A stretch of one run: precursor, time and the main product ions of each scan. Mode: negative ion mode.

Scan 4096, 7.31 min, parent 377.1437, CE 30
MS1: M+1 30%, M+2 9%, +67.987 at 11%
m=116.9280 h=1.000
m=100.9336 h=0.233

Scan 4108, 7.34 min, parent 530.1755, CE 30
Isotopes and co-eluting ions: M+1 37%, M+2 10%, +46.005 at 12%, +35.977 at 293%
m=193.9077 h=1.000
m=280.2372 h=0.642
m=177.9118 h=0.451
m=249.9366 h=0.424
m=194.9140 h=0.312
m=164.9048 h=0.236
m=163.8964 h=0.210
m=279.2321 h=0.173

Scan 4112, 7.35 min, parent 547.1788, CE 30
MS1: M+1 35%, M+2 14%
m=379.2863 h=1.000
m=193.9077 h=0.349
m=164.9048 h=0.331
m=194.9156 h=0.213
m=178.8840 h=0.208
m=547.1793 h=0.143
m=167.0113 h=0.130
m=250.9420 h=0.098
m=210.9106 h=0.089
m=178.9200 h=0.079
m=511.1591 h=0.072
m=249.9353 h=0.069
m=499.1554 h=0.068
m=266.9373 h=0.064
m=347.2601 h=0.064
m=267.9462 h=0.061
m=529.1695 h=0.053
m=110.9862 h=0.053
m=163.8976 h=0.053
m=379.1584 h=0.047
m=279.2331 h=0.045
m=252.9223 h=0.042
m=116.9278 h=0.039
m=196.8948 h=0.037
m=164.9966 h=0.036
m=177.9129 h=0.036
m=206.9154 h=0.035
m=236.9267 h=0.031

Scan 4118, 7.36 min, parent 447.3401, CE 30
m=279.2336 h=1.000
m=167.0114 h=0.036
m=185.0222 h=0.024

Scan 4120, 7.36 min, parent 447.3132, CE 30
m=279.2335 h=1.000
m=167.0116 h=0.038
m=185.0222 h=0.026
m=110.9850 h=0.021

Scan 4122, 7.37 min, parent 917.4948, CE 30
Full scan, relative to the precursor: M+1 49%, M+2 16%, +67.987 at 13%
m=447.2531 h=1.000
m=279.2331 h=0.511
m=917.4966 h=0.463
m=185.0218 h=0.036

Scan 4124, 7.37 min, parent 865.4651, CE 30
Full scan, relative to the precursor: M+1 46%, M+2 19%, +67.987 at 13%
m=421.2374 h=1.000
m=185.0226 h=0.492
m=253.2181 h=0.380
m=865.4641 h=0.375
m=421.8235 h=0.021

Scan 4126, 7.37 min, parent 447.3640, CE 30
m=279.2336 h=1.000
m=167.0113 h=0.039
m=185.0223 h=0.025

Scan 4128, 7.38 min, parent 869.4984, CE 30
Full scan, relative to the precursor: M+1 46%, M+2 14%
m=447.2527 h=1.000
m=421.2372 h=0.659
m=279.2335 h=0.640
m=185.0226 h=0.318
m=253.2175 h=0.186

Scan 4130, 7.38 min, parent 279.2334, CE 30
m=250.3687 h=1.000

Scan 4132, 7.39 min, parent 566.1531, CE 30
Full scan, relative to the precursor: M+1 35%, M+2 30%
m=281.2490 h=1.000
m=193.9087 h=0.511
m=530.1753 h=0.404
m=177.9127 h=0.206
m=249.9332 h=0.196
m=441.1486 h=0.163
m=238.9422 h=0.144
m=163.8966 h=0.135
m=284.9488 h=0.135
m=477.1750 h=0.133
m=194.9158 h=0.126
m=250.9405 h=0.095
m=279.2323 h=0.083
m=521.1598 h=0.083
m=240.9551 h=0.082
m=164.9067 h=0.080
m=256.9526 h=0.066
m=219.9232 h=0.063
m=235.9192 h=0.057
m=167.0124 h=0.051
m=351.0631 h=0.026

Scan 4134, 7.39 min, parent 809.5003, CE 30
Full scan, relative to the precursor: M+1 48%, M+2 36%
m=339.2009 h=1.000

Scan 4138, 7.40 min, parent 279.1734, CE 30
m=135.0452 h=1.000

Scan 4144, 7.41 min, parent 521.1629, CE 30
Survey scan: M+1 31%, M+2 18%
m=164.9051 h=1.000
m=193.9078 h=0.862
m=194.9155 h=0.666
m=250.9432 h=0.657
m=178.9201 h=0.470
m=178.8831 h=0.338
m=163.8981 h=0.264
m=266.9380 h=0.254
m=249.9340 h=0.253
m=248.9269 h=0.203
m=236.9263 h=0.170
m=110.9861 h=0.167
m=521.1657 h=0.164
m=100.9331 h=0.146
m=206.9164 h=0.132
m=347.9771 h=0.121
m=267.9468 h=0.108
m=164.9946 h=0.102
m=409.1671 h=0.095
m=252.9159 h=0.050
m=196.8947 h=0.041

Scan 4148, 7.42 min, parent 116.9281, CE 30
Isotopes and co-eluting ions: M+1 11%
m=100.9255 h=1.000

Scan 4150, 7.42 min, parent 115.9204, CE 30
m=100.5571 h=1.000

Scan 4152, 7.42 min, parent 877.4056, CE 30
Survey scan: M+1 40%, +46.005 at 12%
m=715.3712 h=1.000
m=541.3178 h=0.822
m=173.0458 h=0.341
m=877.3995 h=0.173
m=335.0782 h=0.110
m=179.0378 h=0.050
m=708.7493 h=0.044
m=574.0690 h=0.032

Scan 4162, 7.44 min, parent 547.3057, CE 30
m=379.2854 h=1.000
m=193.9076 h=0.196
m=164.9051 h=0.191
m=194.9150 h=0.170
m=167.0099 h=0.079
m=178.9209 h=0.078
m=347.2604 h=0.059
m=511.1578 h=0.053
m=529.1699 h=0.048
m=185.0213 h=0.047
m=279.2366 h=0.039
m=253.2178 h=0.036
m=100.9340 h=0.035
m=178.8836 h=0.031
m=266.9374 h=0.030
m=163.8952 h=0.024
m=210.9114 h=0.022
m=321.9570 h=0.020

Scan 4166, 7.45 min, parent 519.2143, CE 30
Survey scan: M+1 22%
m=185.0226 h=1.000
m=421.2397 h=0.086
m=253.2206 h=0.082
m=167.0108 h=0.065
m=284.8638 h=0.048

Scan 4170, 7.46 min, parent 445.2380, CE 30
m=277.2186 h=1.000

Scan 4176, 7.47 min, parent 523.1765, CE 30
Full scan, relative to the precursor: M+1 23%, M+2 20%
m=178.8850 h=1.000
m=193.9089 h=1.000
m=523.1793 h=0.479
m=178.9198 h=0.470
m=194.9176 h=0.460
m=164.9041 h=0.391
m=195.9096 h=0.309
m=267.9463 h=0.297
m=150.9776 h=0.274
m=249.9333 h=0.256
m=355.1575 h=0.245

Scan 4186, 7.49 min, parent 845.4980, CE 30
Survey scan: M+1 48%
m=423.2527 h=1.000
m=421.2366 h=0.746
m=255.2328 h=0.653
m=185.0222 h=0.450
m=253.2171 h=0.197
m=422.2419 h=0.085

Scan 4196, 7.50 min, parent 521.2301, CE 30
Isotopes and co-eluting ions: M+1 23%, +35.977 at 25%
m=255.2336 h=1.000
m=164.9048 h=0.100
m=193.9066 h=0.096
m=250.9416 h=0.044
m=266.9344 h=0.032
m=423.2533 h=0.031
m=178.9222 h=0.030
m=194.9168 h=0.030

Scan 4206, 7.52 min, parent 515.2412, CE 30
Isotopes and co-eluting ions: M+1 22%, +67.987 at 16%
m=279.2336 h=1.000
m=167.0124 h=0.054
m=447.2528 h=0.052
m=191.0532 h=0.034
m=179.0367 h=0.031
m=279.6932 h=0.031
m=134.9964 h=0.029

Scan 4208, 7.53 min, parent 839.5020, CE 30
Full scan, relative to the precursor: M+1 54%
m=839.5001 h=1.000
m=226.3309 h=0.015

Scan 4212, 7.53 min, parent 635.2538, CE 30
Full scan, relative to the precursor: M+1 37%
m=635.2549 h=1.000
m=576.2399 h=0.359
m=490.2037 h=0.294
m=575.2347 h=0.286
m=505.2266 h=0.212
m=603.2249 h=0.167
m=549.2117 h=0.154
m=473.1965 h=0.137

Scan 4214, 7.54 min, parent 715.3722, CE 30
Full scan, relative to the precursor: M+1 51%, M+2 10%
m=173.0457 h=1.000
m=541.3203 h=0.161
m=715.3711 h=0.087
m=155.0366 h=0.086
m=447.4556 h=0.037

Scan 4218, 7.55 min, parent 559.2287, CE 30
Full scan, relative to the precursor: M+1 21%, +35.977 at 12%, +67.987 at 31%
m=255.2331 h=1.000
m=423.2532 h=0.164
m=277.2168 h=0.036

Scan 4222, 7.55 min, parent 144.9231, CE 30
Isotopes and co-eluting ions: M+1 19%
m=100.9329 h=1.000

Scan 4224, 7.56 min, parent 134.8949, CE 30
m=100.0606 h=1.000

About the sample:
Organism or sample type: Ipomoea batatas
MS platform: Shimadzu LCMS-9030
Preparation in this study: Leaves ground in liquid nitrogen, extracted with 80% ice-cold methanol, sonicated, centrifuged, filtered (0.22 µm). Reversed-phase C18 UHPLC, Shimadzu LCMS-9030 qTOF, negative mode.
Method: reversed-phase C18, negative mode, Shimadzu LCMS-9030 qTOF
Strain: Atacama
Material: leaves
Extract: 80% methanol
This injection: number: 2
Dataset: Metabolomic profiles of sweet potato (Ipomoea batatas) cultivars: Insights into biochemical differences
